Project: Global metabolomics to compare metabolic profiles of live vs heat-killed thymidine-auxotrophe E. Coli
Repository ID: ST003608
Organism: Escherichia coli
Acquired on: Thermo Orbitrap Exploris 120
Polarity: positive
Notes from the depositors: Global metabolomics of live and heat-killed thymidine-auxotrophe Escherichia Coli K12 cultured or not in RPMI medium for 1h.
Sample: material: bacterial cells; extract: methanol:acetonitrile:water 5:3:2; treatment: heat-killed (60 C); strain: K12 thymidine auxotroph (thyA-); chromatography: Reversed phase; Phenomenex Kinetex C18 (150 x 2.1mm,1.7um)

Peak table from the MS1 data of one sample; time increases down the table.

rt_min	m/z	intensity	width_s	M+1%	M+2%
0.03	131.974	1.9e5	33	-	-
0.04	89.008	1.0e5	32	-	-
0.05	118.528	2.1e5	3	-	-
0.06	98.014	1.9e5	26	-	-
0.06	81.521	8.3e5	2	-	-
0.06	77.999	1.8e5	8	-	-
0.07	111.020	8.8e5	3	-	-
0.09	112.018	3.8e5	3	-	-
0.10	186.956	2.9e5	2	-	-
0.10	181.996	6.5e4	2	-	-
0.10	101.011	3.4e4	6	-	-
0.10	81.521	7.8e5	2	-	-
0.10	159.969	3.1e5	3	-	-
0.11	202.078	7.9e5	2	-	-
0.11	100.510	6.1e5	5	-	-
0.11	118.528	1.6e5	2	-	-
0.12	186.956	3.2e5	1	-	-
0.12	102.034	4.6e5	12	-	-
0.12	90.507	3.1e5	4	-	-
0.12	112.018	4.2e5	2	-	-
0.13	81.521	7.5e5	2	-	-
0.13	119.536	1.3e5	15	-	-
0.15	186.956	4.1e5	2	-	-
0.15	112.520	4.9e4	4	-	-
0.15	68.994	8.1e4	2	-	-
0.15	101.012	3.9e4	4	-	-
0.16	90.507	4.0e5	2	-	-
0.16	98.514	3.8e4	3	-	-
0.16	120.536	5.5e4	22	-	-
0.16	81.521	8.7e5	2	-	-
0.16	118.528	1.5e5	4	-	-
0.17	202.078	8.1e5	4	-	-
0.17	113.017	7.9e4	32	-	-
0.17	181.996	6.8e4	5	-	-
0.18	112.018	5.1e5	4	-	-
0.18	119.528	7.3e4	27	-	-
0.18	101.012	4.2e4	2	-	-
0.18	81.521	7.6e5	3	-	-
0.18	68.994	7.9e4	5	-	-
0.19	186.956	4.8e5	2	-	-
0.19	202.078	8.3e5	3	-	-
0.19	113.964	5.1e5	4	-	-
0.19	158.003	2.6e5	5	-	-
0.20	159.969	3.2e5	9	5	-
0.20	112.520	5.4e4	4	-	-
0.21	100.510	8.0e5	1	-	-
0.21	119.086	1.5e5	13	-	-
0.21	109.515	3.6e4	28	-	-
0.21	91.505	1.6e5	13	-	-
0.21	171.993	2.2e5	3	5	-
0.21	158.986	4.0e4	25	-	-
0.22	100.510	8.3e5	2	-	-
0.22	154.990	3.1e5	6	-	-
0.22	195.993	1.6e5	14	-	-
0.23	112.018	4.9e5	1	-	-
0.23	78.999	4.2e4	21	-	-
0.24	100.014	1.3e5	31	-	-
0.24	101.012	5.2e4	6	-	-
0.25	202.078	8.0e5	1	-	-
0.25	100.510	7.4e5	2	-	-
0.25	186.956	5.6e5	5	-	-
0.25	143.959	5.2e4	22	-	-
0.26	112.018	5.0e5	2	-	-
0.26	303.884	9.4e4	26	-	-
0.26	185.985	3.5e4	4	-	-
0.26	118.528	1.5e5	9	-	-
0.26	68.994	7.9e4	2	-	-
0.28	159.969	3.2e5	2	-	-
0.28	108.518	9.0e4	29	-	-
0.28	184.961	4.3e4	27	-	-
0.28	77.999	1.5e5	7	-	-
0.29	154.990	2.8e5	3	-	-
0.29	171.993	2.5e5	4	-	-
0.29	112.520	5.6e4	5	-	-
0.29	282.910	5.6e4	26	-	-
0.29	275.889	5.1e4	25	-	-
0.29	119.086	1.6e5	3	-	-
0.30	112.018	4.9e5	8	-	-
0.30	91.505	1.3e5	18	-	-
0.30	149.956	9.4e4	21	-	-
0.30	186.981	1.3e5	31	-	-
0.31	81.521	8.0e5	6	-	-
0.31	88.004	3.6e4	4	-	-
0.31	112.520	4.2e4	2	-	-
0.31	185.985	4.1e4	2	-	-
0.32	182.985	7.4e5	3	-	-
0.32	186.956	6.1e5	6	-	-
0.32	102.034	4.4e5	4	-	-
0.32	227.983	3.5e4	25	-	-
0.32	158.003	2.7e5	16	-	-
0.32	171.993	2.6e5	6	-	-
0.33	81.521	7.2e5	7	-	-
0.33	159.965	6.5e4	26	-	-
0.34	77.999	1.6e5	2	-	-
0.34	204.967	1.0e5	27	-	-
0.34	73.532	9.3e4	2	-	-
0.34	185.985	3.8e4	3	-	-
0.34	102.509	3.5e4	28	-	-
0.35	112.520	3.7e4	2	-	-
0.35	195.993	1.6e5	2	-	-
